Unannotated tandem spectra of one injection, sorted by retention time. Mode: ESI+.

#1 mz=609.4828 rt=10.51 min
strong (>30%): 276.123 204.136
medium (5-30%): 350.196 277.125 248.126 205.142 202.122 177.127 174.126 147.115

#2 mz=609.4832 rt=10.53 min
strong (>30%): 276.123 204.137
medium (5-30%): 294.132 277.129 248.128 205.140 202.121 177.127 174.126 121.062

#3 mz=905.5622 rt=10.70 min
strong (>30%): 905.562 902.598 739.552
medium (5-30%): 903.733 903.600 901.623 901.578 839.526 418.201 307.822

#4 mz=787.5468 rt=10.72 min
strong (>30%): 787.546 184.073
medium (5-30%): 785.600 727.521 705.535 666.476 615.383 543.496 295.118 185.075

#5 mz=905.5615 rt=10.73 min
strong (>30%): 905.562 903.606 902.595 423.209
medium (5-30%): 836.666 738.564 738.533 355.068 295.105 225.043

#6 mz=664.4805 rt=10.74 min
strong (>30%): 664.484 662.498 553.363 552.352
medium (5-30%): 661.462 440.234 306.140 278.145 264.269 260.132

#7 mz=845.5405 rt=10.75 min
strong (>30%): 845.540 843.575 842.545 781.557 780.551 349.123 184.073
medium (5-30%): 684.653 479.262 175.134

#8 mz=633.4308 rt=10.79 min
strong (>30%): 633.433
medium (5-30%): 523.329 522.313 521.307 448.342 409.184 282.269 281.290 233.113 207.098

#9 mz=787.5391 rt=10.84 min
strong (>30%): 184.071
medium (5-30%): 787.541 784.560 667.533 591.589 588.570 305.153 252.270 186.072 185.078

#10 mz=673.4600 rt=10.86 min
strong (>30%): 673.464
medium (5-30%): 671.496 563.355 562.339 561.347 449.213 230.146 190.093 175.125 123.111

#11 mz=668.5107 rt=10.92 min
strong (>30%): 279.084 261.074 235.096
medium (5-30%): 339.287 297.093 282.288 280.089 264.262 207.100 189.090

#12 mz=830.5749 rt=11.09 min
strong (>30%): 830.576 828.558
medium (5-30%): 770.542 768.535 374.160 352.177 334.161 295.117 259.098 184.072

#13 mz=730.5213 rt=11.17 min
strong (>30%): 730.518 297.095 295.138 184.073
medium (5-30%): 550.514 543.487 477.318 391.276 294.130 282.276

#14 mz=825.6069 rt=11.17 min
strong (>30%): 352.174 334.166
medium (5-30%): 448.230 353.177 335.165 332.146 306.167 295.121 264.262 101.067

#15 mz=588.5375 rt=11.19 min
strong (>30%): 588.542
medium (5-30%): 586.587 542.193 460.341 402.320 247.202 233.025 215.087 147.927 137.096

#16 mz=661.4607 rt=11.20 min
strong (>30%): 661.459 477.319
medium (5-30%): 591.491 579.984 549.344 490.314 479.316 424.331 193.085 180.103

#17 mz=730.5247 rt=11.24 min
strong (>30%): 730.528 184.074
medium (5-30%): 727.519 668.491 294.135 293.168 264.269 250.142 208.133 86.092

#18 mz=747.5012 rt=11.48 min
strong (>30%): 747.500 320.149 251.092
medium (5-30%): 745.544 744.542 709.382 688.509 666.533 302.136 256.130

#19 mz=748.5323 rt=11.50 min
strong (>30%): 748.532 320.150
medium (5-30%): 709.380 689.516 688.512 666.529 338.157 302.141 274.145 251.092

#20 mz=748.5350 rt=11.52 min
strong (>30%): 748.532 320.150
medium (5-30%): 709.380 689.516 688.513 321.155 302.138 274.145 256.132 251.091

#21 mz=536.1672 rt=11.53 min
strong (>30%): 415.033 326.966 300.067 299.064 283.282 282.277 281.051 149.043
medium (5-30%): 359.032 147.066

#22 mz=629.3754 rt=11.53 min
strong (>30%): 629.375
medium (5-30%): 626.542 464.970 372.020 313.275 264.984 264.263 239.095 162.048 117.086

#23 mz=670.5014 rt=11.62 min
strong (>30%): 670.500
medium (5-30%): 558.441 558.376 446.250 428.248 294.137 202.132 149.001 145.191 97.064

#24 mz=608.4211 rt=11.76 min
strong (>30%): 608.426
medium (5-30%): 606.548 467.396 456.378 409.186 283.271 281.294 210.054 183.140 169.165

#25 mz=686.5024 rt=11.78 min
strong (>30%): 586.435 101.068
medium (5-30%): 587.442 474.317 429.093 391.279 283.260 199.062 132.098 97.075

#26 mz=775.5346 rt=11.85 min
strong (>30%): 775.540
medium (5-30%): 766.176 712.534 597.483 466.235 445.760 267.088 265.072 195.002 184.074

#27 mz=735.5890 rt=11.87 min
strong (>30%): 522.388 521.398 391.262
medium (5-30%): 735.597 651.525 409.274 392.262 363.260 279.131 184.073

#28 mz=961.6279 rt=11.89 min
strong (>30%): 961.621 959.674 958.660
medium (5-30%): 957.655 902.732 536.335 423.201 406.197 367.142 115.075

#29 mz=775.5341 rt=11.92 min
strong (>30%): 775.535
medium (5-30%): 772.570 597.487 381.155 307.079 287.105 285.096 267.083 266.085 184.072

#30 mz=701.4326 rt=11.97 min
strong (>30%): 646.372 645.370 184.073
medium (5-30%): 648.374 647.377 645.475 645.434 630.523 563.504 335.219

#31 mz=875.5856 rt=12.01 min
strong (>30%): 875.585 872.631
medium (5-30%): 873.624 324.122 323.114 305.092 269.994 215.146 124.104 117.090

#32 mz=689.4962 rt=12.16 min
strong (>30%): 689.494
medium (5-30%): 579.377 578.380 577.369 549.478 465.246 241.067 221.040 169.060 137.126

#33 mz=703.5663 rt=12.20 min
strong (>30%): 184.069
medium (5-30%): 703.564 701.536 633.512 576.479 563.498 349.248 185.074 147.115 77.004

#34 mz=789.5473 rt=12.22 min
strong (>30%): 789.547
medium (5-30%): 787.598 786.591 748.479 651.527 649.517 280.091 279.087 184.072 164.006

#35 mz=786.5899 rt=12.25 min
strong (>30%): 786.588 353.161 280.090 279.087 235.098 184.072
medium (5-30%): 369.227 354.160 297.101 124.086

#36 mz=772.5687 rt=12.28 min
strong (>30%): 772.572 424.280 391.280 194.999 184.069
medium (5-30%): 770.576 291.078 285.098 184.087 173.124

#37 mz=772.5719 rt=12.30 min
strong (>30%): 772.569 391.284 184.069
medium (5-30%): 336.227 335.226 323.132 312.050 286.102 267.083 195.003

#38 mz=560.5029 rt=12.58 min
strong (>30%): 560.505
medium (5-30%): 558.560 542.493 527.669 406.673 357.183 330.281 317.868 309.300 111.042

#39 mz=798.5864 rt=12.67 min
strong (>30%): 798.590 560.496
medium (5-30%): 616.274 603.595 561.508 358.996 264.267 250.157 241.070 137.101

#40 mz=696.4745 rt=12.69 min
strong (>30%): 561.504 560.503 253.071 181.050
medium (5-30%): 327.141 309.129 254.074 235.056 209.079 163.073

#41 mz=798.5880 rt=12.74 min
strong (>30%): 798.581
medium (5-30%): 796.582 560.496 354.886 302.972 264.264 253.068 166.081 101.069 87.041

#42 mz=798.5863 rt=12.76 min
strong (>30%): 798.586
medium (5-30%): 686.461 620.615 331.152 293.100 284.990 264.268 253.069 195.001 145.041

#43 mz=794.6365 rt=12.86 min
strong (>30%): 790.553 404.207 348.144 258.151
medium (5-30%): 686.480 349.143 330.138 317.212 302.139 223.103

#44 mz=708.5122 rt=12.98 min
strong (>30%): 664.455 663.456 608.400 607.391 551.329 495.267
medium (5-30%): 665.453 609.398 552.332 496.267

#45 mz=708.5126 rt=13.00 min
strong (>30%): 664.462 663.456 607.394 552.334 551.329 495.266
medium (5-30%): 665.468 608.393 553.334 496.267

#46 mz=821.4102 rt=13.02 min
strong (>30%): 686.443 685.436 162.099
medium (5-30%): 760.497 688.470 687.445 325.088 163.117 163.093 154.092

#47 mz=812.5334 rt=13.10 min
strong (>30%): 184.074 151.105 150.101
medium (5-30%): 809.572 685.444 154.110 152.093 151.085 148.086 144.113

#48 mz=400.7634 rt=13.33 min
strong (>30%): 184.072
medium (5-30%): 343.708 293.150 262.252 208.059 196.023 185.080 166.068 160.959 129.055

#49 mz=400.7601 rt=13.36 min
strong (>30%): 256.004 184.071
medium (5-30%): 388.269 370.745 264.267 253.051 183.996 127.002 104.887 83.877

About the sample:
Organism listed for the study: Homo sapiens
Instrument: maXis
Preparation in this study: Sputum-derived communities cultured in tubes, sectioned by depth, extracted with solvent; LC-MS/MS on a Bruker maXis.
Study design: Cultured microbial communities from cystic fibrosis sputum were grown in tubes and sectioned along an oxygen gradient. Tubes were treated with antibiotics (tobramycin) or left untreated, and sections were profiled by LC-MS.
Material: sputum culture section
Treatment: untreated
Study: 3D WinCF Tubes
Tags: cystic fibrosis
Accession: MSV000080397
